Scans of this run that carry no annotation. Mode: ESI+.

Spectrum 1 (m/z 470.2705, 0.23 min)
+++ (over 50%): 200.0441. ++ (15 to 50%): 191.0387, 290.0758, 209.0492, 470.2705. + (up to 15%): 216.1229, 234.1339, 291.1917, 232.1176, 201.0472, 170.0331, 182.0329, 281.0701, 155.0281, 161.0286, 434.2489, 202.0411.

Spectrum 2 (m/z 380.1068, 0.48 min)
+++ (over 50%): 203.0523. ++ (15 to 50%): 200.0440, 191.0389. + (up to 15%): 155.0280, 209.0501, 170.0333, 161.0278, 164.0330, 204.0546, 182.0331, 219.0178, 189.0080.

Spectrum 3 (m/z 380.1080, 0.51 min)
+++ (over 50%): 203.0522. ++ (15 to 50%): 200.0442, 191.0387. + (up to 15%): 155.0273, 146.0234, 170.0328, 204.0586, 209.0474, 170.9977, 149.0257, 201.0079, 161.0283, 182.0354, 189.0079, 134.0209, 158.9957.

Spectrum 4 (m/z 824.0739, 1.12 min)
+++ (over 50%): 203.0523, 644.0102. + (up to 15%): 645.0164, 204.0550, 622.0305, 646.0126.

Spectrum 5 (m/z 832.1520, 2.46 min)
+++ (over 50%): 211.1305. ++ (15 to 50%): 644.0108. + (up to 15%): 212.1337, 209.1152, 645.0061.

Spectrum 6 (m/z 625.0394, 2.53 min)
+++ (over 50%): 622.0284. ++ (15 to 50%): 623.0319. + (up to 15%): 540.0054, 477.9890, 558.0156, 393.9706, 475.9937.

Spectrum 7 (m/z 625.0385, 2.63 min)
+++ (over 50%): 622.0291. ++ (15 to 50%): 623.0323. + (up to 15%): 540.0070, 477.9898, 558.0168, 475.9923, 393.9712, 455.9870.

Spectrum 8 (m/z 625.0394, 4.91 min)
+++ (over 50%): 622.0287. ++ (15 to 50%): 623.0309. + (up to 15%): 540.0064, 477.9896, 558.0169, 475.9933, 393.9710, 455.9870.

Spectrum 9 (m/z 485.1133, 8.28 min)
+++ (over 50%): 485.1109.

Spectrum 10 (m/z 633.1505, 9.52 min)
+++ (over 50%): 633.1495. + (up to 15%): 357.0648, 225.0596, 223.0654, 301.0652, 356.0693, 299.0620, 355.0710, 358.0706, 287.0062, 286.0057, 227.0412, 431.0855, 285.0133, 371.1008, 226.0430, 300.0692, 267.0033, 73.0485, 224.0663, 361.0226, 302.0609.

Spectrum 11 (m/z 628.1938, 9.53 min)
+++ (over 50%): 355.0699, 223.0635. ++ (15 to 50%): 299.0605, 356.0692, 285.0097, 225.0442, 359.0286, 371.1032, 224.0649. + (up to 15%): 266.9994, 357.0652, 281.0518, 301.0601, 300.0618, 372.1052, 286.0133, 297.0795, 429.0865, 625.0318, 341.0144, 91.0577, 360.0269.

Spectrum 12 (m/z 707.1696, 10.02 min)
+++ (over 50%): 707.1694. ++ (15 to 50%): 184.0736. + (up to 15%): 203.0517, 356.0710, 299.0600, 357.0684, 285.0122, 359.0270, 185.0781, 284.8118, 360.0203.

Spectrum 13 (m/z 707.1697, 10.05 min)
+++ (over 50%): 707.1696. ++ (15 to 50%): 184.0729. + (up to 15%): 185.0762, 357.0671, 203.0453, 223.0680, 190.9020, 299.0720, 361.0219, 184.8932.

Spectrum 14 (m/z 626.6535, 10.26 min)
+++ (over 50%): 623.0322, 624.0331. + (up to 15%): 541.0052, 559.0175, 393.9666, 478.9910, 622.0227, 625.0299, 414.9737, 542.0093, 560.0243, 479.9915, 190.9024, 456.9881, 476.9873, 416.9774, 539.9966, 284.8165, 477.9927.

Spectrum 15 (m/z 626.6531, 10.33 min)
+++ (over 50%): 623.0298, 624.0353. + (up to 15%): 541.0097, 625.0380, 542.0113, 540.0078, 479.9956, 478.9905, 559.0085, 394.9707, 415.9769, 622.0356, 456.9905, 393.9765, 291.9282, 184.8810, 190.9049, 476.9979, 622.9073, 208.9185.

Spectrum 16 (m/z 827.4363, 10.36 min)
+++ (over 50%): 659.5203. ++ (15 to 50%): 660.5262. + (up to 15%): 661.5305, 543.4382, 377.2671.

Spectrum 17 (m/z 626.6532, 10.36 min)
+++ (over 50%): 623.0332, 624.0342. + (up to 15%): 541.0099, 190.9003, 625.0399, 393.9677, 476.9984, 559.0181, 478.9916, 477.9916, 540.0003, 622.0264, 415.9740, 542.0077, 560.0159.

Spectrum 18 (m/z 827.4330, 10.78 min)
+++ (over 50%): 659.5223. ++ (15 to 50%): 660.5248. + (up to 15%): 661.5272, 355.2802, 377.2684, 549.4861, 431.3145, 571.4729, 572.4760.

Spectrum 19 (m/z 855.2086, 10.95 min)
+++ (over 50%): 855.2070, 685.5375. ++ (15 to 50%): 686.5425, 355.0705. + (up to 15%): 357.0675, 356.0731, 687.5430, 299.0619, 223.0680, 373.0947, 659.5234, 359.0257, 360.0303, 225.0399, 371.1028, 361.0220, 301.0591, 429.0831, 358.0691, 431.0865, 286.0048, 300.0621.

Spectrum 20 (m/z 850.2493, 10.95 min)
+++ (over 50%): 355.0694, 685.5363. ++ (15 to 50%): 299.0616, 356.0706, 359.0276, 371.0995, 686.5397, 372.1021, 429.0891, 223.0631, 357.0677, 285.0087. + (up to 15%): 297.0828, 281.0494, 445.1163, 225.0413, 300.0613, 430.0895, 431.0873, 446.1215, 224.0663, 167.0578.

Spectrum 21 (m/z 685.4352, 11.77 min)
+++ (over 50%): 685.4348.

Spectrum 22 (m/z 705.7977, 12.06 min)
+++ (over 50%): 705.7964. + (up to 15%): 226.9514, 690.7985, 690.4659, 90.9767, 690.1263, 294.9373.

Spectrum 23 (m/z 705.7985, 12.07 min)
+++ (over 50%): 705.7959. + (up to 15%): 690.4667, 690.1263, 226.9510, 158.9659, 690.7969, 216.9231, 90.9764.

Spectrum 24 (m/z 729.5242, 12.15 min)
+++ (over 50%): 661.5349. ++ (15 to 50%): 662.5391. + (up to 15%): 663.5402, 90.9769, 685.4304, 158.9623, 383.3156, 405.2973, 706.4741, 411.3600.

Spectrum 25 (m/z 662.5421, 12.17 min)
+++ (over 50%): 662.5388. ++ (15 to 50%): 411.3464, 383.3217. + (up to 15%): 136.0630, 439.3795, 405.3054, 467.4088, 90.9778, 495.4330.

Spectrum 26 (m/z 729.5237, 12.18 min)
+++ (over 50%): 661.5369, 662.5422. ++ (15 to 50%): 663.5443. + (up to 15%): 383.3129, 411.3481, 90.9758, 685.4254, 489.3947, 495.4500, 727.9730.

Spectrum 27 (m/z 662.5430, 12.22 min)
+++ (over 50%): 662.5430. ++ (15 to 50%): 383.3136, 405.2970, 411.3478, 523.4679. + (up to 15%): 433.3320, 226.9521, 524.4745, 545.4532, 412.3516, 90.9774.

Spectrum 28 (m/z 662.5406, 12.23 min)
+++ (over 50%): 662.5413. ++ (15 to 50%): 405.3015, 383.3145. + (up to 15%): 433.3278, 411.3494, 545.4640, 523.4672, 384.3226, 551.4995, 158.9617, 412.3430, 524.4835.

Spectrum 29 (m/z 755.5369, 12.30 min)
+++ (over 50%): 687.5557. ++ (15 to 50%): 688.5533. + (up to 15%): 689.5601, 405.2982, 549.4828, 550.4873, 459.3419.

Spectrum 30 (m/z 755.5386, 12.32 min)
+++ (over 50%): 687.5527. ++ (15 to 50%): 688.5591. + (up to 15%): 689.5623, 571.4678, 549.4841, 383.3132, 407.3005.

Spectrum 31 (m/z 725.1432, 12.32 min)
+++ (over 50%): 725.1469, 661.5376. + (up to 15%): 383.3208, 662.5322, 523.4673.

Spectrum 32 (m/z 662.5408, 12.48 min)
+++ (over 50%): 662.5395. ++ (15 to 50%): 383.3172, 551.5060, 384.3180, 405.2986. + (up to 15%): 573.4842, 552.5119, 355.2840, 85.1032, 377.2674, 239.2364, 411.3488, 95.0860, 574.4890.

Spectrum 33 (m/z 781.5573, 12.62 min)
+++ (over 50%): 713.5699, 714.5739. + (up to 15%): 715.5767, 409.3282, 431.3162, 603.5399, 410.3347, 625.5187.

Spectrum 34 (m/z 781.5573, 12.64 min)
+++ (over 50%): 713.5690, 714.5718. + (up to 15%): 431.3093, 715.5633, 625.5129, 409.3318, 603.5342, 716.5813, 626.5226.

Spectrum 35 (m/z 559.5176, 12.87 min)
+++ (over 50%): 559.5181. + (up to 15%): 559.4309.

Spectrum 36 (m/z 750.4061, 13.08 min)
+++ (over 50%): 709.3809. ++ (15 to 50%): 710.3835, 711.3785, 712.3854. + (up to 15%): 713.3903, 750.4069.

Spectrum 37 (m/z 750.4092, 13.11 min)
+++ (over 50%): 709.3821. ++ (15 to 50%): 710.3844, 711.3796, 712.3835. + (up to 15%): 226.9525, 216.9230, 713.3906, 206.8951.

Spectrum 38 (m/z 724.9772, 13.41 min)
+++ (over 50%): 701.9619. ++ (15 to 50%): 703.9615. + (up to 15%): 702.9714, 681.9499, 711.9554, 582.0140, 713.9510, 724.9772, 637.9544, 602.0219, 683.9563, 682.9479, 704.9551, 599.9415, 622.0414.

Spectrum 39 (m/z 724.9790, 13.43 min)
+++ (over 50%): 701.9598. ++ (15 to 50%): 703.9589. + (up to 15%): 702.9712, 681.9563, 711.9556, 582.0175, 683.9543, 704.9593, 724.9779, 637.9446, 602.0085, 622.0292, 713.9500, 705.9649, 712.9572, 639.9445.

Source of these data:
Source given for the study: food metagenome
Acquired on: maXis
Material: food and beverage
Extract: ethanol
Method: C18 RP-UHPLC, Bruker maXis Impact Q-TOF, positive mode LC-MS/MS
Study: Global Foodomics dataset 3500
